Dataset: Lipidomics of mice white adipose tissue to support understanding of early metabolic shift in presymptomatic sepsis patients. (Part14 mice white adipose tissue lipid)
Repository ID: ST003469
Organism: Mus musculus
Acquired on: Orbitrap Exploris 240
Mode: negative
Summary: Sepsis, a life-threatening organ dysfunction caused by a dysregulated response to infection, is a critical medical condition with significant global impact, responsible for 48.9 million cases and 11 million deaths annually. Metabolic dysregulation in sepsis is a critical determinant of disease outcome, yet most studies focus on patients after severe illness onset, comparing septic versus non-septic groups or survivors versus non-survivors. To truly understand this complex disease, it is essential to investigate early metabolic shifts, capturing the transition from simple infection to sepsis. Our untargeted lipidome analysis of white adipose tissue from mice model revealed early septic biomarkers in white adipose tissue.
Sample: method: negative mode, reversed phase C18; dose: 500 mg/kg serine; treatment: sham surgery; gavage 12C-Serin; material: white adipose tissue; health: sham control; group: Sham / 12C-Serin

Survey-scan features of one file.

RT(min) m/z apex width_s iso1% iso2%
3.47 1312.166 3.3e5 6 119 -
3.47 698.149 2.9e5 4 - -
3.48 589.070 3.1e6 4 46 37
3.48 1223.272 3.0e6 4 117 101
3.48 743.139 3.0e6 3 75 53
3.48 639.127 2.6e6 4 58 -
3.48 1115.211 2.4e6 4 102 -
3.48 203.087 2.2e6 4 - -
3.48 1205.261 1.8e6 4 116 -
3.48 449.043 1.8e6 4 38 28
3.48 596.100 1.2e6 4 - -
3.48 571.086 1.1e6 3 - -
3.48 808.155 9.7e5 3 47 -
3.48 807.155 8.9e5 3 - -
3.48 491.090 8.2e5 3 - -
3.48 203.074 7.4e5 4 - -
3.48 539.093 7.3e5 4 49 31
3.48 1248.229 7.2e5 5 44 60
3.48 761.149 7.2e5 3 69 82
3.48 1026.162 5.6e5 3 - -
3.48 523.029 5.3e5 3 - -
3.48 789.144 5.3e5 3 - -
3.48 1025.163 4.9e5 3 - -
3.48 651.040 4.7e5 3 - -
3.48 1232.258 4.3e5 4 88 -
3.48 814.013 4.1e5 4 - -
3.48 696.149 4.1e5 5 - -
3.48 227.495 3.8e5 5 - -
3.48 605.044 3.6e5 3 - -
3.48 701.103 3.6e5 6 - -
3.48 796.089 3.4e5 4 - -
3.48 741.153 3.2e5 6 - -
3.48 694.055 3.0e5 4 - -
3.48 673.143 2.8e5 3 - -
3.49 595.099 1.8e6 4 - -
3.49 641.103 1.6e6 4 58 44
3.49 597.099 9.9e5 5 32 -
3.49 759.004 8.3e5 6 - -
3.49 701.029 6.4e5 5 - -
3.49 703.026 4.7e5 7 - -
3.49 699.106 4.5e5 5 - -
3.49 227.492 4.2e5 5 - -
3.49 579.041 3.9e5 4 - -
3.49 825.041 3.8e5 5 - -
3.49 763.073 3.2e5 5 - -
3.49 762.002 3.1e5 5 - -
3.49 1260.152 2.8e5 4 - -
3.50 758.053 2.7e6 6 43 19
3.50 751.022 9.7e5 7 - -
3.50 741.991 8.1e5 6 40 -
3.50 769.032 4.5e5 6 - -
3.50 678.125 3.9e5 5 - -
3.50 824.041 3.5e5 7 - -
3.50 770.108 2.9e5 5 - -
3.52 579.070 5.4e5 3 56 -
3.52 669.119 4.7e5 3 - -
3.53 1336.153 1.0e6 3 100 99
3.53 1283.242 5.3e5 3 122 -
3.53 804.013 3.7e5 4 67 -
3.55 770.017 1.5e6 3 71 50
3.55 731.064 1.2e6 4 61 46
3.55 734.097 1.2e6 3 62 49
3.55 1396.118 6.8e5 3 124 -
3.55 1343.210 6.7e5 3 115 -
3.55 713.068 4.6e5 5 - -
3.55 761.075 2.7e5 4 - -
3.56 797.961 2.8e6 4 52 40
3.56 795.964 2.4e6 4 63 -
3.56 805.994 5.1e5 4 62 60
3.56 859.090 3.3e5 5 58 39
3.57 891.079 4.6e5 5 86 73
3.58 910.003 6.4e5 5 73 100
3.58 920.032 4.5e5 5 70 66
3.59 489.111 1.3e6 3 43 25
3.59 714.055 1.0e6 3 50 60
3.59 681.942 8.0e5 3 41 46
3.59 821.115 6.9e5 5 - -
3.59 822.116 6.1e5 5 70 37
3.59 695.130 5.7e5 4 51 39
3.59 706.024 5.0e5 4 50 29
3.59 724.083 4.2e5 4 70 44
3.59 935.107 4.2e5 6 87 74
3.59 704.027 3.5e5 3 60 -
3.59 803.106 3.3e5 5 - -
3.59 804.106 3.2e5 5 80 -
3.60 689.974 3.1e6 4 49 92
3.60 744.050 1.6e6 7 60 -
3.60 710.031 1.3e6 4 51 46
3.60 734.019 1.1e6 10 60 83
3.60 693.969 1.1e6 4 45 20
3.60 679.945 6.0e5 4 52 -
3.60 703.994 4.9e5 4 29 -
3.60 755.076 4.4e5 4 - -
3.60 653.082 4.4e5 4 - -
3.60 749.984 3.3e5 3 55 70
3.60 945.989 2.9e5 5 66 86
3.60 655.086 2.7e5 6 - -
3.61 773.106 5.5e5 4 51 46
3.61 782.002 4.2e5 4 51 101
3.61 773.970 3.1e5 4 52 52
